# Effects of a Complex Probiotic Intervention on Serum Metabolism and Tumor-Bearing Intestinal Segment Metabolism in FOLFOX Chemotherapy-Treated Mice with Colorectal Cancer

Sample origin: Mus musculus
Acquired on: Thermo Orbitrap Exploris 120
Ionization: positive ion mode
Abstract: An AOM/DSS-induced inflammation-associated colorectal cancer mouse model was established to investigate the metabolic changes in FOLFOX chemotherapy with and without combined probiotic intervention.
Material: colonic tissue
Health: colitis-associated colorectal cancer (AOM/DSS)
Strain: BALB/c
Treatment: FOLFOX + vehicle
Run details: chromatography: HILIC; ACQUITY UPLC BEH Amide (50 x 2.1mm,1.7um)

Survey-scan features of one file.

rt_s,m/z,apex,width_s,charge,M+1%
40,81.507,1.2e6,5,-,-
40,728.521,9.7e5,6,1,45
40,84.081,8.6e5,7,-,-
40,390.336,4.2e5,3,-,-
40,82.953,2.6e5,4,-,-
40,79.842,2.3e5,3,-,-
40,168.065,9.9e5,9,-,-
40,81.731,9.5e5,5,-,-
40,81.171,4.3e5,4,-,-
40,256.300,4.0e5,3,-,-
40,690.543,2.9e5,5,-,-
40,81.842,2.6e5,4,-,-
40,82.729,2.3e5,5,-,-
40,652.413,2.0e5,3,-,-
40,200.034,1.8e5,3,-,-
41,340.320,1.4e6,3,-,-
41,692.558,8.3e5,5,1,47
41,150.055,7.0e5,9,-,-
41,184.056,4.7e5,6,-,-
41,704.556,4.5e5,7,-,-
41,184.206,4.0e5,3,-,-
41,364.321,2.6e5,3,-,-
42,314.305,1.1e6,2,-,-
42,300.192,8.9e5,5,1,17
42,180.086,8.1e5,5,-,-
42,78.505,6.5e5,5,-,-
42,314.341,4.7e5,3,-,-
42,826.598,4.3e5,7,-,-
42,150.058,4.1e5,4,-,-
42,339.289,3.7e5,15,-,-
42,312.289,3.2e5,2,-,-
42,159.055,3.1e5,15,-,-
42,309.109,2.6e5,8,-,-
42,423.214,1.4e5,5,-,-
42,80.062,1.3e5,3,-,-
42,372.243,1.2e6,3,1,30
42,770.509,7.2e5,11,1,48
42,371.290,3.4e5,5,-,-
42,337.273,3.2e5,5,-,-
42,302.171,2.8e5,5,-,-
42,702.506,2.5e5,5,-,-
42,78.616,2.4e5,4,-,-
42,526.314,2.4e5,4,-,-
42,758.063,2.1e5,7,-,-
42,190.069,1.6e5,23,-,-
42,614.483,1.5e5,31,-,-
42,79.614,1.2e5,3,-,-
42,139.123,1.0e5,32,-,-
43,174.066,5.3e5,22,-,-
43,326.232,4.6e5,5,-,-
43,99.092,4.2e5,26,-,-
43,692.521,3.0e5,5,1,53
43,714.506,2.3e5,6,-,-
43,319.226,1.8e5,7,-,-
43,219.174,1.2e5,7,-,-
43,574.313,1.1e5,5,-,-
44,99.055,9.2e5,21,-,-
44,286.310,9.0e5,3,1,23
44,348.326,6.9e5,5,1,27
44,113.071,5.7e5,5,-,-
44,678.506,5.5e5,5,1,40
44,191.081,5.0e5,26,-,-
44,381.263,4.4e5,5,1,22
44,162.055,2.9e5,25,-,-
44,690.506,2.9e5,5,-,-
44,219.076,2.8e5,17,-,-
44,628.195,2.4e5,13,-,-
44,81.045,2.3e5,12,-,-
44,311.089,1.9e5,5,-,-
44,554.176,1.8e5,11,-,-
44,750.599,1.7e5,5,-,-
44,430.316,1.6e5,7,-,-
44,200.082,1.4e5,5,-,-
44,407.240,1.4e5,5,-,-
44,203.081,1.3e5,21,-,-
44,788.536,1.3e5,5,-,-
44,130.086,1.0e5,11,-,-
44,214.253,9.7e4,3,-,-
44,189.066,1.5e6,24,-,-
44,217.118,1.2e6,3,-,-
44,171.055,1.0e6,14,1,11
44,299.080,5.4e5,3,-,-
44,187.107,5.2e5,5,-,-
44,125.071,4.8e5,35,-,-
44,531.310,4.7e5,5,1,25
44,146.060,4.4e5,21,-,-
44,163.042,4.0e5,3,-,-
44,320.145,3.3e5,3,-,-
44,145.097,3.0e5,3,-,-
44,246.069,2.6e5,21,-,-
44,205.060,2.4e5,17,-,-
44,702.214,2.2e5,10,1,60
44,122.071,2.2e5,19,-,-
44,360.137,1.7e5,11,-,-
44,128.070,1.5e5,7,-,-
44,394.122,1.4e5,10,-,-
44,157.076,1.1e5,12,-,-
44,482.295,1.0e5,7,-,-
45,207.097,1.5e6,3,-,-
45,177.087,1.0e6,4,-,-
45,398.290,8.9e5,7,1,26
45,108.055,7.5e5,29,-,-
45,233.092,4.5e5,26,-,-
45,270.315,3.9e5,4,-,-
45,365.203,3.2e5,3,-,-
45,175.086,3.2e5,26,-,-
45,159.076,3.1e5,4,-,-
45,279.098,3.0e5,13,-,-
45,120.065,2.6e5,22,-,-
45,744.499,2.4e5,7,-,-
45,337.036,2.1e5,3,-,-
45,85.076,1.9e5,27,-,-
45,100.112,1.6e5,27,-,-
45,363.253,1.6e5,10,-,-
45,172.063,1.4e5,11,-,-
45,174.079,1.2e5,25,-,-
45,140.082,1.2e5,7,-,-
45,846.542,1.1e5,9,-,-
45,321.062,1.1e5,3,-,-
46,228.268,1.6e6,4,1,17
46,358.228,5.4e5,3,-,-
46,175.050,4.7e5,26,-,-
46,430.404,1.8e5,3,-,-
46,186.066,1.7e5,24,-,-
46,266.172,1.7e5,4,-,-
46,247.053,1.5e5,26,-,-
46,379.248,1.3e5,5,-,-
46,557.286,1.2e5,6,-,-
46,361.273,1.0e5,20,-,-
46,226.180,1.4e6,4,1,14
46,244.190,9.0e5,4,-,-
46,144.174,7.6e5,4,-,-
46,337.237,5.4e5,9,1,22
46,346.331,4.7e5,5,-,-
46,517.330,2.4e5,7,-,-
46,218.092,2.4e5,24,-,-
46,377.230,2.3e5,11,-,-
46,800.582,2.2e5,7,-,-
46,372.274,2.0e5,9,-,-
46,460.268,1.9e5,10,-,-
46,529.530,1.8e5,3,-,-
46,802.594,1.8e5,7,1,61
46,135.044,1.7e5,26,-,-
46,198.185,1.6e5,3,-,-
46,206.066,1.3e5,24,-,-
46,501.260,1.0e5,22,-,-
46,883.517,9.9e4,6,-,-
47,400.306,1.1e6,7,1,25
47,251.077,1.1e6,4,-,-
47,289.033,2.7e5,3,-,-
47,325.104,2.6e5,3,-,-
47,100.076,2.3e5,35,-,-
47,273.059,1.9e5,3,-,-
47,393.203,1.3e5,10,-,-
47,546.355,1.1e5,7,-,-
47,500.304,1.1e5,11,-,-
47,271.094,1.0e5,16,-,-
47,170.129,1.0e5,29,-,-
47,192.077,9.4e4,23,-,-
48,513.318,1.4e6,5,1,28
48,177.066,1.0e6,26,-,-
48,299.089,1.0e6,24,-,-
48,242.284,8.6e5,5,1,15
48,495.306,6.2e5,5,1,29
48,232.129,5.5e5,3,-,-
48,316.321,5.3e5,3,-,-
48,493.291,4.8e5,5,1,28
48,535.301,3.8e5,6,1,39
48,166.050,3.6e5,22,-,-
48,214.118,3.5e5,4,-,-
48,287.077,3.2e5,21,-,-
48,551.275,3.0e5,6,-,-
48,167.081,2.5e5,28,-,-
48,215.102,2.3e5,3,-,-
48,281.095,2.3e5,5,-,-
48,558.377,1.8e5,6,-,-
48,152.070,1.6e5,26,-,-
48,97.040,1.6e5,30,-,-
48,275.277,1.6e5,18,-,-
48,464.285,1.6e5,26,-,-
48,114.091,1.6e5,32,-,-
48,475.282,1.6e5,5,-,-
48,477.297,1.5e5,7,-,-
48,518.287,1.5e5,17,-,-
48,395.108,1.2e5,14,-,-
48,348.216,1.1e5,3,-,-
48,868.643,1.0e5,5,-,-
48,511.303,1.1e6,6,1,23
48,86.060,6.1e5,32,-,-
48,533.285,4.1e5,6,1,30
48,549.259,2.6e5,7,-,-
48,341.305,1.8e5,8,-,-
48,556.360,1.7e5,5,-,-
48,660.512,1.6e5,6,-,-
48,346.121,1.1e5,13,-,-
48,278.150,1.1e5,21,-,-
48,195.123,1.0e5,32,-,-
49,291.080,1.3e6,5,1,16
49,257.066,2.2e5,24,-,-
49,357.275,2.0e5,5,-,-
49,267.108,1.5e5,3,-,-
49,312.217,1.5e5,7,-,-
49,349.154,1.4e5,4,-,-
49,202.056,1.2e5,20,-,-
49,211.119,1.0e5,3,-,-
50,200.237,9.3e5,4,1,16
50,282.119,4.4e5,4,-,-
50,426.148,3.4e5,7,-,-
50,248.124,3.1e5,5,-,-
50,499.303,2.0e5,5,-,-
50,481.292,1.5e5,7,-,-
50,497.280,1.2e5,3,-,-
50,232.062,9.3e4,22,-,-
50,509.288,6.5e5,5,1,30
50,303.166,3.3e5,5,-,-
50,149.071,3.2e5,26,-,-
50,491.276,3.2e5,6,1,31
50,531.270,2.8e5,7,1,27
50,547.244,2.6e5,6,-,-
50,341.122,2.3e5,4,-,-
50,636.314,2.0e5,12,-,-
50,842.630,1.6e5,5,-,-
50,317.182,1.4e5,5,-,-
50,325.148,1.4e5,3,-,-
50,258.144,1.4e5,3,-,-
50,521.285,1.3e5,18,-,-
50,518.324,1.1e5,14,-,-
50,282.279,1.0e5,8,-,-
50,542.287,9.3e4,18,-,-
51,70.029,1.0e6,24,-,-
51,363.082,3.9e5,22,-,-
51,313.155,2.7e5,6,-,-
51,444.332,2.4e5,11,-,-
51,440.301,2.2e5,10,-,-
51,260.160,1.7e5,4,-,-
51,300.290,1.6e5,9,-,-
51,774.562,1.4e5,5,-,-
51,75.055,1.2e5,30,-,-
51,554.345,1.1e5,5,-,-
51,442.317,1.1e5,7,-,-
51,473.266,1.0e5,4,-,-
52,449.266,1.4e6,6,1,22
52,313.274,1.3e6,6,1,19
52,530.345,1.3e6,6,1,28
52,87.055,4.0e5,25,-,-
52,274.093,4.0e5,23,-,-
52,502.314,3.3e5,7,-,-
52,371.229,2.9e5,13,-,-
52,561.199,2.5e5,6,-,-
52,112.050,2.3e5,30,-,-
52,214.253,1.3e5,5,-,-
52,141.102,1.2e5,28,-,-
52,421.256,1.2e5,9,-,-
52,437.230,1.1e5,9,-,-
52,461.267,9.9e4,23,-,-
52,180.087,6.9e5,5,-,-
52,545.225,5.5e5,7,1,25
52,529.251,3.4e5,7,1,27
52,242.077,2.2e5,16,-,-
52,414.285,1.3e5,7,-,-
52,630.199,9.8e4,11,-,-
53,318.148,8.3e5,7,1,15
53,235.119,5.1e5,4,-,-
53,273.090,2.9e5,3,-,-
53,356.104,2.7e5,6,-,-
53,337.085,2.0e5,25,-,-
53,127.086,1.4e5,8,-,-
53,340.130,1.3e5,6,-,-
53,483.272,1.2e5,6,-,-
53,84.064,1.1e5,28,-,-
53,357.213,9.3e4,7,-,-
53,433.199,9.0e4,7,-,-
54,190.061,1.2e5,24,-,-
54,316.285,1.1e5,4,-,-
54,201.087,1.3e6,3,1,10
54,256.069,7.0e5,4,-,-
54,240.095,6.9e5,4,-,-
54,154.097,4.0e5,4,-,-
54,262.140,3.7e5,5,-,-
54,325.103,3.2e5,5,-,-
54,72.081,2.7e5,28,-,-
54,498.319,2.5e5,28,-,-
54,226.159,2.5e5,5,-,-
54,187.050,1.2e5,23,-,-
54,215.102,1.0e5,5,-,-
55,302.305,8.8e5,4,1,19
55,378.094,2.1e5,9,-,-
55,290.135,1.7e5,4,-,-
55,169.061,1.5e5,26,-,-
55,199.180,1.2e5,65,-,-
55,339.137,1.0e5,5,-,-
55,562.351,9.6e4,14,-,-
56,288.155,5.2e5,6,1,13
56,170.092,4.5e5,13,-,-
56,326.111,2.0e5,6,-,-
56,299.135,1.9e5,3,-,-
56,285.073,1.7e5,7,-,-
56,310.137,1.4e5,5,-,-
56,252.109,1.4e5,3,-,-
56,72.044,9.9e4,21,-,-
56,531.310,2.7e5,6,-,-
56,278.135,1.2e5,5,-,-
56,271.140,1.2e5,5,-,-
56,136.043,1.1e5,17,-,-
56,178.972,1.0e5,18,-,-
57,186.221,1.2e6,55,1,13
57,248.124,3.5e5,5,-,-
57,286.080,3.2e5,5,-,-
57,341.073,2.3e5,3,-,-
57,270.106,2.1e5,5,-,-
57,379.029,1.4e5,4,-,-
58,137.046,7.2e5,8,-,-
58,176.082,2.5e5,26,-,-
58,334.155,2.4e5,5,-,-
58,250.956,1.7e5,19,-,-
58,168.954,1.1e5,13,-,-
58,295.092,1.1e5,4,-,-
58,166.086,9.5e4,29,-,-
58,326.088,1.5e6,8,1,16
58,244.129,8.3e5,5,1,10
58,204.077,1.6e5,25,-,-
58,158.972,1.3e5,20,-,-
58,234.982,1.1e5,17,-,-
58,137.107,1.1e5,24,-,-
58,188.201,1.0e5,4,-,-
59,439.143,6.5e5,8,1,27
59,74.060,4.5e5,20,-,-
59,119.081,2.4e5,6,-,-
59,234.108,9.5e4,4,-,-
60,150.112,8.3e5,6,-,-
60,107.967,6.0e5,16,-,-
60,321.059,5.0e5,6,-,-
60,272.160,4.3e5,12,1,12
60,463.282,4.1e5,31,-,-
60,305.085,3.4e5,5,-,-
60,124.024,3.0e5,23,-,-
60,335.934,1.4e5,12,-,-
60,351.908,1.1e5,12,-,-
60,503.275,1.1e5,20,-,-
60,310.116,1.0e5,12,-,-
60,283.103,8.2e5,5,1,12
60,123.941,5.2e5,16,-,-
60,139.915,5.0e5,15,-,-
60,184.003,4.1e5,19,-,-
60,184.928,1.2e5,15,-,-
60,495.319,1.2e5,50,-,-
61,199.001,5.8e5,40,-,-
61,232.129,5.4e5,5,-,-
61,88.050,3.5e5,28,-,-
61,247.119,3.5e5,8,-,-
61,168.025,3.2e5,17,-,-
61,126.102,2.9e5,28,-,-
61,254.111,2.8e5,4,-,-
61,270.085,2.6e5,4,-,-
61,158.012,1.9e5,26,-,-
61,377.230,1.8e5,8,-,-
61,337.238,1.6e5,10,-,-
61,309.870,1.0e5,9,-,-
61,301.216,9.9e4,9,-,-
62,181.028,1.1e6,26,-,-
62,122.081,5.5e5,27,-,-
62,183.061,4.2e5,24,-,-
62,113.046,3.3e5,24,-,-
62,200.996,2.2e5,26,-,-
62,224.892,1.9e5,12,-,-
62,208.918,1.7e5,14,-,-
62,319.227,1.3e5,10,-,-
62,188.176,1.3e5,21,-,-
62,393.204,1.1e5,7,-,-
63,140.002,9.7e5,26,-,-
63,158.165,5.7e5,21,-,-
63,199.999,4.8e5,24,-,-
63,508.192,2.0e5,4,-,-
63,492.219,1.2e5,3,-,-
63,89.107,1.2e5,19,-,-
63,115.086,9.0e4,19,-,-
63,262.140,8.8e5,3,1,9
63,393.225,3.6e5,17,1,20
63,388.269,2.3e5,17,-,-
63,245.113,2.1e5,4,-,-
63,74.098,2.0e5,5,-,-
63,300.093,2.0e5,23,-,-
63,284.121,1.4e5,3,-,-
63,327.134,9.9e4,4,-,-
63,343.108,9.5e4,4,-,-
64,409.199,3.2e5,17,1,24
64,375.130,3.1e5,5,-,-
64,142.035,2.7e5,26,-,-
64,184.064,2.6e5,4,-,-
64,341.099,1.9e5,19,-,-
64,186.944,1.4e5,3,-,-
64,139.050,1.4e5,3,-,-
64,239.102,1.3e5,4,-,-
64,154.134,9.3e4,5,-,-
65,305.153,2.8e5,5,-,-
65,167.048,2.7e5,26,-,-
65,350.211,2.2e5,4,-,-
65,391.188,1.8e5,5,-,-
65,375.214,1.7e5,5,-,-
65,481.173,1.6e5,3,-,-
